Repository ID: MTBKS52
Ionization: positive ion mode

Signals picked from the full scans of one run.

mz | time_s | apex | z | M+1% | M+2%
702.690 | 993 | 1.1e1 | - | - | -
335.280 | 993 | 1.1e1 | - | - | -
406.323 | 994 | 4.5e1 | - | - | -
593.566 | 994 | 3.0e1 | - | - | -
524.503 | 994 | 2.9e1 | - | - | -
445.300 | 994 | 2.7e1 | - | - | -
557.461 | 994 | 2.1e1 | - | - | -
688.660 | 994 | 2.1e1 | - | - | -
664.680 | 994 | 2.0e1 | - | - | -
698.672 | 994 | 1.5e1 | - | - | -
677.464 | 994 | 1.3e1 | - | - | -
336.317 | 994 | 1.1e1 | - | - | -
469.375 | 994 | 1.0e1 | - | - | -
358.260 | 994 | 9.1e0 | - | - | -
595.602 | 995 | 2.8e1 | - | - | -
380.339 | 995 | 1.6e1 | - | - | -
763.521 | 995 | 1.6e1 | - | - | -
484.489 | 995 | 1.3e1 | - | - | -
493.408 | 995 | 9.9e0 | - | - | -
568.568 | 995 | 5.0e1 | - | - | -
623.619 | 995 | 2.8e1 | - | - | -
607.582 | 995 | 2.8e1 | - | - | -
615.585 | 995 | 9.1e0 | - | - | -
617.461 | 996 | 3.1e1 | - | - | -
313.235 | 996 | 2.8e1 | - | - | -
443.343 | 996 | 2.8e1 | - | - | -
539.538 | 996 | 2.0e1 | - | - | -
677.672 | 996 | 1.7e1 | - | - | -
619.453 | 996 | 1.5e1 | - | - | -
338.339 | 996 | 4.9e1 | - | - | -
537.514 | 996 | 2.8e1 | - | - | -
407.332 | 996 | 1.8e1 | - | - | -
513.404 | 996 | 1.1e1 | - | - | -
662.660 | 997 | 3.1e1 | - | - | -
522.502 | 997 | 2.6e1 | - | - | -
581.570 | 997 | 2.5e1 | - | - | -
273.166 | 997 | 2.5e1 | - | - | -
250.183 | 997 | 1.7e1 | - | - | -
675.516 | 997 | 1.5e1 | - | - | -
486.509 | 997 | 9.1e0 | - | - | -
552.540 | 998 | 4.7e1 | - | - | -
524.509 | 998 | 3.4e1 | - | - | -
565.553 | 998 | 2.2e1 | - | - | -
575.531 | 998 | 2.0e1 | - | - | -
129.989 | 998 | 1.7e1 | - | - | -
541.539 | 998 | 1.5e1 | - | - | -
223.986 | 998 | 1.3e1 | - | - | -
685.623 | 998 | 1.2e1 | - | - | -
503.337 | 998 | 1.0e1 | - | - | -
443.330 | 998 | 2.9e1 | - | - | -
523.486 | 998 | 2.5e1 | - | - | -
607.597 | 998 | 2.3e1 | - | - | -
568.464 | 998 | 2.0e1 | - | - | -
579.564 | 998 | 1.8e1 | - | - | -
746.585 | 998 | 1.5e1 | - | - | -
530.450 | 998 | 1.2e1 | - | - | -
528.540 | 998 | 1.1e1 | - | - | -
691.671 | 998 | 9.4e0 | - | - | -
406.328 | 999 | 4.5e1 | - | - | -
648.639 | 999 | 4.3e1 | - | - | -
590.556 | 999 | 3.8e1 | - | - | -
596.594 | 999 | 3.8e1 | - | - | -
632.600 | 999 | 3.6e1 | - | - | -
548.511 | 999 | 3.4e1 | 1 | 54 | -
522.493 | 999 | 2.4e1 | - | - | -
674.656 | 999 | 2.4e1 | - | - | -
638.639 | 999 | 2.3e1 | - | - | -
678.658 | 999 | 2.0e1 | - | - | -
523.507 | 999 | 1.8e1 | - | - | -
601.549 | 999 | 1.5e1 | - | - | -
684.634 | 999 | 1.2e1 | - | - | -
454.368 | 999 | 8.4e0 | - | - | -
592.573 | 999 | 5.4e1 | - | - | -
540.540 | 999 | 2.9e1 | - | - | -
562.535 | 999 | 2.8e1 | - | - | -
569.587 | 999 | 1.9e1 | - | - | -
516.430 | 999 | 1.2e1 | - | - | -
606.597 | 1000 | 5.4e1 | - | - | -
357.260 | 1000 | 4.8e1 | - | - | -
609.589 | 1000 | 2.8e1 | - | - | -
690.671 | 1000 | 2.2e1 | - | - | -
640.566 | 1000 | 1.8e1 | - | - | -
380.327 | 1000 | 1.2e1 | - | - | -
146.983 | 1000 | 4.0e1 | - | - | -
124.086 | 1000 | 1.0e1 | - | - | -
182.190 | 1001 | 3.9e1 | - | - | -
636.641 | 1001 | 3.8e1 | - | - | -
574.522 | 1001 | 2.7e1 | - | - | -
635.623 | 1001 | 2.1e1 | - | - | -
598.612 | 1001 | 1.4e1 | - | - | -
578.547 | 1001 | 4.7e1 | - | - | -
626.515 | 1001 | 1.3e1 | - | - | -
575.407 | 1001 | 1.1e1 | - | - | -
661.648 | 1001 | 1.1e1 | - | - | -
626.645 | 1001 | 1.1e1 | - | - | -
646.628 | 1002 | 3.0e1 | - | - | -
520.484 | 1002 | 2.0e1 | - | - | -
445.313 | 1002 | 2.8e1 | - | - | -
112.086 | 1002 | 1.7e1 | - | - | -
506.458 | 1002 | 1.2e1 | - | - | -
622.626 | 1003 | 4.1e1 | - | - | -
638.655 | 1003 | 2.4e1 | - | - | -
542.547 | 1003 | 1.9e1 | - | - | -
533.364 | 1003 | 1.6e1 | - | - | -
430.233 | 1003 | 1.6e1 | - | - | -
408.356 | 1003 | 1.2e1 | - | - | -
673.653 | 1003 | 1.1e1 | - | - | -
783.572 | 1003 | 5.4e1 | - | - | -
565.560 | 1003 | 2.3e1 | - | - | -
495.472 | 1003 | 1.5e1 | - | - | -
784.561 | 1004 | 2.7e1 | - | - | -
534.488 | 1004 | 1.8e1 | - | - | -
438.376 | 1004 | 1.6e1 | - | - | -
632.614 | 1004 | 3.2e1 | - | - | -
563.515 | 1004 | 2.1e1 | - | - | -
184.983 | 1004 | 1.3e1 | - | - | -
554.560 | 1005 | 3.1e1 | - | - | -
621.609 | 1005 | 2.5e1 | - | - | -
546.483 | 1005 | 2.1e1 | - | - | -
507.462 | 1005 | 2.0e1 | - | - | -
523.510 | 1005 | 1.2e1 | - | - | -
564.543 | 1005 | 4.9e1 | - | - | -
636.631 | 1005 | 3.9e1 | - | - | -
674.655 | 1005 | 2.2e1 | - | - | -
112.088 | 1005 | 2.2e1 | - | - | -
609.609 | 1005 | 2.1e1 | - | - | -
509.470 | 1005 | 2.0e1 | - | - | -
484.478 | 1005 | 1.9e1 | - | - | -
702.677 | 1005 | 1.3e1 | - | - | -
624.201 | 1006 | 4.3e1 | - | - | -
662.650 | 1006 | 3.4e1 | - | - | -
103.957 | 1006 | 2.3e1 | - | - | -
573.413 | 1006 | 1.2e1 | - | - | -
722.488 | 1006 | 9.2e0 | - | - | -
555.455 | 1006 | 8.1e0 | - | - | -
182.195 | 1006 | 4.7e1 | - | - | -
624.628 | 1006 | 2.8e1 | - | - | -
339.347 | 1006 | 1.5e1 | - | - | -
584.616 | 1006 | 1.2e1 | - | - | -
143.961 | 1006 | 1.1e1 | - | - | -
646.616 | 1007 | 3.6e1 | 1 | 48 | -
610.621 | 1007 | 3.4e1 | - | - | -
602.558 | 1007 | 3.2e1 | - | - | -
102.126 | 1007 | 2.6e1 | - | - | -
569.580 | 1007 | 2.2e1 | - | - | -
508.473 | 1007 | 2.0e1 | - | - | -
129.986 | 1007 | 1.6e1 | - | - | -
614.175 | 1007 | 1.2e1 | - | - | -
457.324 | 1007 | 1.1e1 | - | - | -
596.599 | 1007 | 4.4e1 | - | - | -
102.130 | 1007 | 3.2e1 | - | - | -
672.636 | 1007 | 2.7e1 | - | - | -
626.192 | 1007 | 2.5e1 | - | - | -
716.704 | 1007 | 1.3e1 | - | - | -
173.078 | 1007 | 1.3e1 | - | - | -
694.500 | 1007 | 1.1e1 | - | - | -
313.232 | 1008 | 3.5e1 | - | - | -
546.499 | 1008 | 2.2e1 | - | - | -
577.406 | 1008 | 1.8e1 | - | - | -
313.238 | 1008 | 3.5e1 | - | - | -
445.322 | 1008 | 3.1e1 | - | - | -
607.589 | 1008 | 2.9e1 | - | - | -
663.459 | 1008 | 2.4e1 | - | - | -
575.412 | 1008 | 2.1e1 | - | - | -
555.576 | 1008 | 1.7e1 | - | - | -
505.426 | 1008 | 1.6e1 | - | - | -
495.460 | 1008 | 1.4e1 | - | - | -
660.645 | 1009 | 3.0e1 | - | - | -
662.663 | 1009 | 2.5e1 | - | - | -
539.532 | 1009 | 2.3e1 | - | - | -
136.021 | 1009 | 1.3e1 | - | - | -
616.138 | 1009 | 1.0e1 | - | - | -
534.495 | 1009 | 2.9e1 | - | - | -
638.624 | 1009 | 2.8e1 | - | - | -
473.347 | 1009 | 2.0e1 | - | - | -
678.670 | 1009 | 1.9e1 | - | - | -
645.586 | 1009 | 1.8e1 | - | - | -
704.685 | 1009 | 1.7e1 | - | - | -
663.642 | 1009 | 1.7e1 | - | - | -
512.511 | 1010 | 2.3e1 | - | - | -
608.608 | 1010 | 5.3e1 | - | - | -
540.531 | 1010 | 3.6e1 | - | - | -
609.599 | 1010 | 2.3e1 | - | - | -
523.488 | 1010 | 1.8e1 | - | - | -
484.375 | 1010 | 1.6e1 | - | - | -
519.443 | 1010 | 1.4e1 | - | - | -
158.962 | 1010 | 8.1e0 | - | - | -
566.561 | 1011 | 5.4e1 | - | - | -
563.520 | 1011 | 2.4e1 | - | - | -
593.576 | 1011 | 2.4e1 | - | - | -
380.339 | 1011 | 1.6e1 | - | - | -
167.036 | 1011 | 1.0e1 | - | - | -
604.567 | 1011 | 3.9e1 | - | - | -
548.519 | 1011 | 2.7e1 | - | - | -
528.405 | 1011 | 2.4e1 | - | - | -
591.403 | 1011 | 2.1e1 | - | - | -
570.593 | 1011 | 2.0e1 | - | - | -
637.626 | 1011 | 1.7e1 | - | - | -
147.930 | 1011 | 1.2e1 | - | - | -
406.327 | 1012 | 4.4e1 | - | - | -
550.519 | 1012 | 3.9e1 | - | - | -
538.522 | 1012 | 3.8e1 | - | - | -
518.462 | 1012 | 1.9e1 | - | - | -
707.489 | 1012 | 1.7e1 | - | - | -
503.385 | 1012 | 1.6e1 | - | - | -
630.582 | 1012 | 3.7e1 | - | - | -
581.571 | 1012 | 2.9e1 | - | - | -
560.499 | 1012 | 2.0e1 | - | - | -
509.460 | 1012 | 1.9e1 | - | - | -
664.462 | 1012 | 1.6e1 | - | - | -
674.640 | 1013 | 2.8e1 | - | - | -
551.536 | 1013 | 2.7e1 | - | - | -
611.618 | 1013 | 1.7e1 | - | - | -
616.560 | 1013 | 3.7e1 | - | - | -
562.530 | 1013 | 3.4e1 | - | - | -
624.640 | 1013 | 3.3e1 | - | - | -
579.545 | 1013 | 2.6e1 | - | - | -
129.988 | 1013 | 1.9e1 | - | - | -
552.544 | 1014 | 4.3e1 | - | - | -
524.513 | 1014 | 3.2e1 | - | - | -
664.667 | 1014 | 2.4e1 | - | - | -
545.475 | 1014 | 1.8e1 | - | - | -
642.600 | 1014 | 1.6e1 | - | - | -
550.527 | 1014 | 4.3e1 | - | - | -
217.107 | 1014 | 3.7e1 | - | - | -
605.562 | 1014 | 2.3e1 | - | - | -
494.465 | 1014 | 2.0e1 | - | - | -
564.546 | 1015 | 4.6e1 | - | - | -
473.329 | 1015 | 1.9e1 | - | - | -
747.527 | 1015 | 1.6e1 | - | - | -
599.530 | 1015 | 1.2e1 | - | - | -
608.602 | 1015 | 5.3e1 | 1 | 52 | -
565.535 | 1015 | 2.5e1 | - | - | -
579.571 | 1015 | 2.1e1 | - | - | -
582.593 | 1016 | 4.5e1 | - | - | -
261.132 | 1016 | 1.9e1 | - | - | -
673.515 | 1016 | 1.3e1 | - | - | -
624.168 | 1016 | 1.2e1 | - | - | -
685.431 | 1016 | 2.3e1 | - | - | -
564.203 | 1016 | 2.0e1 | - | - | -
519.136 | 1016 | 2.0e1 | - | - | -
124.087 | 1016 | 1.2e1 | - | - | -
549.364 | 1016 | 8.1e0 | - | - | -
636.643 | 1017 | 4.3e1 | - | - | -
357.259 | 1017 | 3.8e1 | - | - | -
576.534 | 1017 | 3.5e1 | - | - | -
634.624 | 1017 | 5.0e1 | - | - | -
313.233 | 1017 | 3.7e1 | - | - | -
522.494 | 1017 | 3.1e1 | - | - | -
593.581 | 1017 | 2.9e1 | - | - | -
656.592 | 1017 | 2.1e1 | - | - | -
566.553 | 1018 | 5.1e1 | - | - | -
663.464 | 1018 | 4.1e1 | - | - | -
670.610 | 1018 | 2.7e1 | - | - | -
686.655 | 1018 | 2.1e1 | - | - | -
586.518 | 1018 | 1.8e1 | - | - | -
147.934 | 1018 | 1.5e1 | - | - | -
170.099 | 1018 | 1.0e1 | - | - | -
596.598 | 1018 | 4.3e1 | - | - | -
567.573 | 1018 | 2.9e1 | - | - | -
141.962 | 1018 | 2.7e1 | - | - | -
539.513 | 1019 | 2.1e1 | - | - | -
528.535 | 1019 | 1.5e1 | - | - | -
632.607 | 1019 | 4.1e1 | - | - | -
652.653 | 1019 | 2.9e1 | - | - | -
610.625 | 1019 | 2.9e1 | - | - | -
624.638 | 1019 | 2.8e1 | - | - | -
473.359 | 1019 | 2.3e1 | - | - | -
535.488 | 1019 | 1.9e1 | - | - | -
556.576 | 1019 | 1.6e1 | - | - | -
487.377 | 1020 | 3.1e1 | - | - | -
489.329 | 1020 | 2.1e1 | - | - | -
765.473 | 1020 | 1.9e1 | - | - | -
665.449 | 1020 | 1.9e1 | - | - | -
554.555 | 1020 | 4.1e1 | - | - | -
399.312 | 1020 | 3.0e1 | - | - | -
569.577 | 1020 | 1.9e1 | - | - | -
616.573 | 1021 | 3.9e1 | - | - | -
531.370 | 1021 | 2.5e1 | - | - | -
579.557 | 1021 | 2.2e1 | - | - | -
716.693 | 1021 | 1.7e1 | - | - | -
124.082 | 1021 | 1.3e1 | - | - | -
443.324 | 1021 | 4.1e1 | - | - | -
621.598 | 1021 | 3.7e1 | - | - | -
591.562 | 1021 | 3.3e1 | - | - | -
672.628 | 1021 | 3.1e1 | - | - | -
583.588 | 1021 | 2.8e1 | - | - | -
549.502 | 1021 | 2.1e1 | - | - | -
582.602 | 1022 | 4.5e1 | - | - | -
664.664 | 1022 | 3.3e1 | - | - | -
575.403 | 1022 | 2.4e1 | - | - | -
702.674 | 1022 | 1.9e1 | - | - | -
512.404 | 1022 | 1.4e1 | - | - | -
601.529 | 1022 | 1.2e1 | - | - | -
795.542 | 1022 | 1.2e1 | - | - | -
374.304 | 1022 | 4.2e1 | - | - | -
977.545 | 1022 | 3.3e1 | - | - | -
929.559 | 1022 | 3.2e1 | - | - | -
628.577 | 1022 | 3.2e1 | - | - | -
560.504 | 1022 | 2.8e1 | - | - | -
390.293 | 1022 | 2.2e1 | - | - | -
366.331 | 1022 | 1.6e1 | - | - | -
303.302 | 1023 | 4.9e1 | - | - | -
226.183 | 1023 | 4.5e1 | - | - | -
193.158 | 1023 | 4.4e1 | - | - | -
1274.911 | 1023 | 4.1e1 | - | - | -
581.574 | 1023 | 3.9e1 | - | - | -
254.250 | 1023 | 3.2e1 | - | - | -
637.641 | 1023 | 2.7e1 | - | - | -
376.317 | 1023 | 2.7e1 | - | - | -
525.513 | 1023 | 2.1e1 | - | - | -
888.509 | 1023 | 3.5e1 | - | - | -
609.605 | 1023 | 3.3e1 | - | - | -
649.632 | 1023 | 3.1e1 | - | - | -
1067.537 | 1023 | 1.4e1 | - | - | -
915.462 | 1024 | 3.4e1 | - | - | -
1066.559 | 1024 | 2.9e1 | - | - | -
484.382 | 1024 | 2.9e1 | - | - | -
1128.488 | 1024 | 1.1e1 | - | - | -
636.621 | 1024 | 4.5e1 | - | - | -
602.557 | 1024 | 4.2e1 | - | - | -
1027.562 | 1024 | 4.2e1 | 1 | 80 | -
445.304 | 1024 | 3.1e1 | - | - | -
949.500 | 1024 | 2.2e1 | - | - | -
408.349 | 1024 | 2.1e1 | - | - | -
751.501 | 1024 | 1.9e1 | - | - | -
518.470 | 1024 | 1.8e1 | - | - | -
688.675 | 1025 | 2.6e1 | - | - | -
654.581 | 1025 | 2.2e1 | - | - | -
650.647 | 1025 | 5.3e1 | - | - | -
560.514 | 1025 | 2.7e1 | - | - | -
674.665 | 1025 | 2.5e1 | - | - | -
661.637 | 1025 | 2.5e1 | - | - | -
887.450 | 1025 | 1.9e1 | - | - | -
634.622 | 1026 | 5.4e1 | - | - | -
554.551 | 1026 | 5.2e1 | - | - | -
1027.547 | 1026 | 5.2e1 | - | - | -
604.577 | 1026 | 4.8e1 | - | - | -
574.520 | 1026 | 3.7e1 | - | - | -
664.675 | 1026 | 3.4e1 | - | - | -
588.542 | 1026 | 3.3e1 | - | - | -
658.493 | 1026 | 2.1e1 | - | - | -
147.934 | 1026 | 1.6e1 | - | - | -
928.560 | 1026 | 4.6e1 | - | - | -
146.984 | 1026 | 3.3e1 | - | - | -
678.680 | 1026 | 3.3e1 | - | - | -
583.584 | 1026 | 3.1e1 | - | - | -
441.297 | 1026 | 2.8e1 | - | - | -
680.693 | 1026 | 2.1e1 | - | - | -
604.566 | 1027 | 4.9e1 | - | - | -
646.628 | 1027 | 4.7e1 | - | - | -
357.264 | 1027 | 4.7e1 | - | - | -
534.502 | 1027 | 3.3e1 | - | - | -
569.581 | 1027 | 2.4e1 | - | - | -
393.302 | 1027 | 1.7e1 | - | - | -
675.498 | 1027 | 1.4e1 | - | - | -
576.543 | 1027 | 4.7e1 | - | - | -
445.320 | 1027 | 3.5e1 | - | - | -
593.570 | 1027 | 3.4e1 | - | - | -
579.564 | 1027 | 3.1e1 | - | - | -
848.506 | 1027 | 2.4e1 | - | - | -
424.376 | 1027 | 2.1e1 | - | - | -
910.480 | 1027 | 1.6e1 | - | - | -
610.612 | 1028 | 4.6e1 | - | - | -
355.281 | 1028 | 2.6e1 | - | - | -
158.965 | 1028 | 1.4e1 | - | - | -
582.589 | 1028 | 5.4e1 | - | - | -
590.560 | 1028 | 5.3e1 | 1 | 62 | -
619.591 | 1028 | 3.3e1 | - | - | -
565.542 | 1028 | 2.9e1 | - | - | -
570.576 | 1028 | 2.6e1 | - | - | -
649.644 | 1028 | 2.3e1 | - | - | -
571.470 | 1028 | 2.1e1 | - | - | -
525.527 | 1028 | 2.0e1 | - | - | -
624.633 | 1029 | 4.3e1 | - | - | -
526.528 | 1029 | 3.8e1 | - | - | -
674.656 | 1029 | 3.6e1 | - | - | -
613.489 | 1029 | 3.2e1 | - | - | -
609.613 | 1029 | 3.0e1 | - | - | -
563.523 | 1029 | 2.9e1 | - | - | -
366.323 | 1029 | 2.2e1 | - | - | -
577.393 | 1029 | 1.9e1 | - | - | -
530.453 | 1029 | 1.5e1 | - | - | -
538.527 | 1029 | 4.5e1 | 1 | 45 | -
548.508 | 1029 | 4.5e1 | - | - | -
554.554 | 1029 | 3.9e1 | - | - | -
542.557 | 1029 | 2.5e1 | - | - | -
529.421 | 1029 | 2.3e1 | - | - | -
410.350 | 1029 | 2.1e1 | - | - | -
141.961 | 1029 | 1.4e1 | - | - | -
124.089 | 1029 | 1.2e1 | - | - | -
616.562 | 1030 | 5.2e1 | - | - | -
562.530 | 1030 | 4.8e1 | - | - | -
102.128 | 1030 | 3.3e1 | - | - | -
628.571 | 1030 | 3.3e1 | - | - | -
888.503 | 1030 | 2.0e1 | - | - | -
583.595 | 1030 | 1.8e1 | - | - | -
555.563 | 1030 | 2.3e1 | - | - | -
625.639 | 1030 | 2.1e1 | - | - | -
751.522 | 1030 | 1.6e1 | - | - | -
